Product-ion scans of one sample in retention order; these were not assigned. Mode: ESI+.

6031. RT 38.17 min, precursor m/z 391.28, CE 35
mass         intensity
280.07       999
149.13       754
279.10       358
336.39       310
361.12       283
261.85       258
166.97       252
149.95       181
259.96       131
261.03       128

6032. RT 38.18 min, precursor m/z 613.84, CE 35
mass         intensity
576.56       999
527.22       845
570.07       719
520.79       249

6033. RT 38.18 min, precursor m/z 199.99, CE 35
mass         intensity
158.92       999
181.40       97
114.17       54
94.73        40
182.18       39
176.85       28
96.21        24
94.01        22
111.66       16
97.96        14

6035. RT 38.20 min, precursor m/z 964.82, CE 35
mass         intensity
614.67       999
954.74       893
864.64       788
918.67       779
488.30       401

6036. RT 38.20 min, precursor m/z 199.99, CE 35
mass         intensity
158.86       999
141.96       126
98.07        85
176.55       70
114.43       67
107.88       56
183.15       38
123.83       25

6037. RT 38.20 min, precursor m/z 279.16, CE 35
mass         intensity
204.95       999
148.32       110
261.94       96
166.99       61
225.90       58
246.99       55
173.14       44
203.13       43
261.04       41
147.20       38

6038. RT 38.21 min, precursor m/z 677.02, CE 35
mass         intensity
315.29       999
627.57       994
550.55       646
610.62       430
635.13       404
676.75       395
658.74       278
609.91       277
631.19       263
660.19       236

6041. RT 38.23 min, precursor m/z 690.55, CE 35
mass         intensity
600.05       999
690.54       599
220.25       594
670.20       463
217.93       385
647.41       355

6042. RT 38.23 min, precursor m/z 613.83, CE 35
mass         intensity
358.93       999
560.00       727
508.69       499

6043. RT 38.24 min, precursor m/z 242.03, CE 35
mass         intensity
200.75       999
156.03       323
224.10       313
182.00       307
134.86       180

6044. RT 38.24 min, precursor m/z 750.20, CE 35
mass         intensity
694.73       999
727.05       864
680.18       541
359.30       481
713.60       324
690.68       276
482.47       276
606.55       276

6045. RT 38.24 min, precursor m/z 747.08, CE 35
mass         intensity
728.52       999
708.97       974
690.61       541
631.10       257
659.02       237
426.16       164

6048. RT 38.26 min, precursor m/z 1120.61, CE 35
mass         intensity
1011.91      999
1076.23      999
630.80       366
327.75       356
486.82       254

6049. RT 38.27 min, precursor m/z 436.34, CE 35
mass         intensity
391.20       999
392.99       229
419.39       159
404.89       111
187.20       82

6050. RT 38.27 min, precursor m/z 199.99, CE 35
mass         intensity
158.87       999
182.01       120
97.79        51
82.05        38
153.97       38
183.28       34
121.85       29
139.97       23
177.07       20
110.84       18

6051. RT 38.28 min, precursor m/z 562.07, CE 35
mass         intensity
531.21       999
520.84       588
534.85       450
561.80       429
526.09       230

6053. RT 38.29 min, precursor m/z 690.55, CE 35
mass         intensity
605.78       999
646.54       647

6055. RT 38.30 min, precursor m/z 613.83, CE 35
mass         intensity
534.80       999
596.92       489

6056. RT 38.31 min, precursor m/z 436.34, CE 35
mass         intensity
391.12       999
400.49       344
418.28       70
380.72       55
132.02       36

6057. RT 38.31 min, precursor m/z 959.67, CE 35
mass         intensity
947.30       999
932.30       361
959.93       274
510.21       263
937.06       201
412.49       156
923.17       95
347.71       86

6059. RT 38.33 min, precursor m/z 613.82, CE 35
mass         intensity
568.14       999
613.77       802
358.11       776
285.52       692
516.40       679
564.30       605
567.16       493
596.04       386
464.38       375
483.16       262

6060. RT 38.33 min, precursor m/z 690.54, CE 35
mass         intensity
654.15       999
676.88       812
671.07       557
672.61       360

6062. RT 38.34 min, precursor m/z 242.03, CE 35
mass         intensity
200.88       999
223.91       546
176.60       90
188.98       63

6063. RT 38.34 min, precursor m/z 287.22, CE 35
mass         intensity
268.67       999
245.93       720
260.99       566
227.00       248
107.79       238
65.90        195
223.05       170
174.76       145
245.02       120
269.30       116

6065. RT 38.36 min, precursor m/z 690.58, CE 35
mass         intensity
654.56       999
669.63       414
652.27       319

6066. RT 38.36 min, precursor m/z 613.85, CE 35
mass         intensity
607.80       999
484.08       456
561.24       401
534.74       393
269.12       348
357.55       290
567.80       255
596.54       228
464.43       150

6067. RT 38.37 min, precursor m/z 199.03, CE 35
mass         intensity
157.82       999
181.09       449
163.06       350
97.01        342
81.03        320
107.08       271
121.15       227
180.35       184
82.88        182
95.02        182

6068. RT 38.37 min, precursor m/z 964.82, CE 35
mass         intensity
502.10       999
939.38       746

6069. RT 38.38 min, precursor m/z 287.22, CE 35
mass         intensity
269.02       999
245.97       366
225.09       302
198.95       162
187.07       156
231.10       152
262.72       138
270.86       135
255.34       118
147.36       116

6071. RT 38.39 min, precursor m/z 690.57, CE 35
mass         intensity
405.40       999

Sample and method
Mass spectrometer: LTQ-FT (Thermo Fisher Scientific)
Run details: blank or medium control
Project: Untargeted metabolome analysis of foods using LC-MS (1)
